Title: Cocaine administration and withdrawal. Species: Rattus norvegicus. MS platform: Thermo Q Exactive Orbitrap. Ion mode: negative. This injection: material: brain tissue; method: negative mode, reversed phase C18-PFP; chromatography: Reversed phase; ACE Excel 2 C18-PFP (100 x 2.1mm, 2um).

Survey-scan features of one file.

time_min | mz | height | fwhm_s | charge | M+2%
0.45 | 766.1 | 7.4e3 | 5 | 1 | -
0.53 | 356.0 | 6.5e3 | 2 | - | -
0.54 | 380.1 | 1.5e4 | 2 | 1 | 15
0.54 | 339.0 | 7.8e3 | 2 | - | -
0.54 | 291.0 | 6.6e3 | 3 | - | -
0.54 | 340.1 | 1.7e4 | 2 | - | -
0.55 | 205.1 | 2.5e4 | 2 | 1 | -
0.55 | 298.0 | 2.0e4 | 2 | 1 | -
0.55 | 304.1 | 1.9e4 | 2 | 1 | 16
0.55 | 214.9 | 1.4e4 | 2 | - | -
0.55 | 127.0 | 1.3e4 | 3 | - | -
0.55 | 191.0 | 1.0e4 | 2 | 1 | -
0.55 | 241.1 | 1.0e4 | 2 | - | -
0.55 | 167.1 | 6.3e3 | 2 | - | -
0.56 | 579.0 | 1.8e4 | 3 | 1 | -
0.56 | 185.1 | 1.1e4 | 3 | - | -
0.56 | 313.0 | 7.0e3 | 2 | - | -
0.58 | 469.6 | 7.3e3 | 2 | - | -
0.58 | 209.0 | 5.7e3 | 3 | - | -
0.58 | 528.8 | 3.3e4 | 1 | - | -
0.58 | 133.1 | 3.1e4 | 2 | 1 | -
0.58 | 289.1 | 2.8e4 | 5 | - | -
0.58 | 115.0 | 2.0e4 | 2 | - | -
0.58 | 232.1 | 1.9e4 | 4 | - | -
0.58 | 130.1 | 1.7e4 | 2 | - | -
0.58 | 372.1 | 1.4e4 | 2 | - | -
0.58 | 552.6 | 1.4e4 | 2 | - | -
0.58 | 103.1 | 1.3e4 | 3 | - | -
0.58 | 586.5 | 1.0e4 | 2 | - | -
0.58 | 461.0 | 7.3e3 | 3 | - | -
0.59 | 488.6 | 3.7e4 | 1 | - | -
0.59 | 569.7 | 2.9e4 | 2 | 1 | -
0.59 | 199.1 | 2.6e4 | 4 | - | -
0.59 | 99.0 | 2.2e4 | 3 | - | -
0.59 | 593.8 | 1.9e4 | 1 | - | -
0.59 | 601.0 | 1.4e4 | 2 | - | -
0.59 | 602.2 | 1.0e4 | 2 | - | -
0.59 | 326.9 | 9.7e3 | 2 | - | -
0.59 | 231.2 | 8.3e3 | 2 | - | -
0.59 | 340.7 | 7.3e3 | 1 | - | -
